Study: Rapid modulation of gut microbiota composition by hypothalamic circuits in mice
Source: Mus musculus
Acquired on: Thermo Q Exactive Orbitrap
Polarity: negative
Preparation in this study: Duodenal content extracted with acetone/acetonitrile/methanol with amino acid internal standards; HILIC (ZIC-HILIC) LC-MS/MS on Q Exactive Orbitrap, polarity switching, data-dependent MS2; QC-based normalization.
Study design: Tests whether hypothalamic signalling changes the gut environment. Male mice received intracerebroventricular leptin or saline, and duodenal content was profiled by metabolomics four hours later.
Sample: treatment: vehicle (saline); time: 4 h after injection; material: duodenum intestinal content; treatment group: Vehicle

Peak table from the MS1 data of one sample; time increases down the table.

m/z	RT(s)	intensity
578.247	525	2.8e5
354.162	525	1.6e5
513.304	525	1.6e5
239.099	525	1.4e5
298.177	525	1.1e5
522.269	525	7.8e4
518.265	525	4.5e4
124.016	528	2.0e5
435.227	528	1.5e5
471.201	528	7.8e4
140.037	528	4.7e4
393.191	531	5.2e5
271.085	531	4.9e5
612.332	531	3.5e5
84.010	531	7.5e4
328.188	531	6.8e4
70.946	535	6.3e5
423.202	535	5.3e5
387.225	535	5.2e5
228.000	535	5.0e5
415.220	535	4.2e5
425.163	535	4.1e5
266.088	535	4.0e5
181.073	535	3.6e5
211.002	535	3.5e5
389.187	535	3.4e5
245.007	535	2.2e5
453.212	535	2.1e5
472.277	535	1.9e5
304.134	535	1.7e5
174.047	535	1.7e5
340.111	535	1.7e5
473.262	535	1.6e5
508.254	535	1.6e5
227.002	535	1.3e5
427.160	535	1.2e5
212.999	535	1.1e5
176.044	535	8.7e4
118.006	535	5.5e4
187.099	535	5.3e4
272.161	538	8.0e5
344.183	538	6.7e5
269.109	538	5.2e5
310.135	538	2.9e5
187.110	538	2.7e5
245.984	538	2.1e5
429.236	538	2.0e5
392.120	538	1.7e5
428.097	538	9.7e4
544.297	538	9.0e4
516.304	538	8.2e4
465.212	538	7.4e4
242.079	538	6.2e4
467.228	541	6.1e5
431.251	541	4.8e5
295.609	541	1.6e5
457.186	541	1.2e5
260.088	541	6.6e4
348.160	544	4.7e5
384.137	544	3.9e5
458.262	544	1.8e5
386.134	544	1.2e5
435.275	544	4.3e4
301.096	548	4.3e5
302.172	548	3.8e5
352.165	548	3.5e5
338.149	548	3.4e5
484.277	548	2.3e5
288.975	548	2.2e5
407.207	548	2.1e5
516.287	548	2.0e5
455.174	548	1.6e5
494.238	548	1.5e5
599.341	548	1.5e5
309.142	548	1.4e5
303.093	548	1.3e5
375.171	548	1.3e5
381.173	548	1.2e5
419.197	548	1.1e5
464.228	548	1.0e5
411.148	548	9.1e4
218.104	548	7.5e4
388.083	548	7.5e4
428.251	548	6.7e4
80.957	548	6.4e4
149.999	548	5.0e4
192.034	551	4.3e5
225.008	551	4.1e5
154.059	551	3.7e5
221.903	551	3.5e5
500.272	551	3.2e5
329.183	551	3.1e5
386.086	551	2.5e5
557.294	551	2.3e5
228.011	551	2.3e5
389.168	551	2.0e5
134.896	551	2.0e5
223.901	551	1.7e5
180.035	551	1.5e5
481.243	551	1.3e5
